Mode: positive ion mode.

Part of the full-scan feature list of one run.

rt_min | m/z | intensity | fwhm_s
16.26 | 650.609 | 5.9e1 | 5
16.26 | 551.481 | 3.8e1 | 5
16.26 | 586.486 | 3.7e1 | 7
16.26 | 654.550 | 3.7e1 | 4
16.26 | 549.461 | 3.4e1 | 6
16.26 | 508.446 | 3.0e1 | 5
16.26 | 515.319 | 2.1e1 | 3
16.26 | 768.657 | 1.5e1 | 5
16.27 | 624.587 | 6.4e1 | 14
16.27 | 524.482 | 5.5e1 | 14
16.27 | 581.537 | 4.6e1 | 8
16.27 | 631.544 | 4.3e1 | 19
16.27 | 229.137 | 3.0e1 | 6
16.27 | 523.471 | 2.3e1 | 4
16.28 | 648.586 | 7.2e1 | 14
16.28 | 619.538 | 5.2e1 | 5
16.28 | 548.480 | 5.0e1 | 4
16.28 | 567.528 | 4.6e1 | 12
16.28 | 651.592 | 3.5e1 | 7
16.28 | 670.580 | 3.4e1 | 5
16.28 | 544.441 | 1.8e1 | 4
16.29 | 680.637 | 3.7e1 | 4
16.29 | 525.480 | 3.7e1 | 7
16.29 | 656.553 | 3.7e1 | 3
16.29 | 599.486 | 2.8e1 | 3
16.29 | 141.981 | 2.0e1 | 5
16.29 | 728.645 | 1.7e1 | 4
16.30 | 650.598 | 6.3e1 | 8
16.30 | 702.629 | 4.9e1 | 9
16.30 | 539.496 | 3.6e1 | 5
16.30 | 645.562 | 3.4e1 | 6
16.30 | 337.309 | 3.4e1 | 4
16.30 | 704.625 | 3.3e1 | 6
16.30 | 441.289 | 3.2e1 | 4
16.30 | 572.487 | 3.1e1 | 8
16.30 | 338.327 | 2.7e1 | 9
16.30 | 695.555 | 2.6e1 | 8
16.30 | 170.097 | 1.7e1 | 9
16.30 | 223.981 | 1.2e1 | 5
16.30 | 673.567 | 2.7e1 | 5
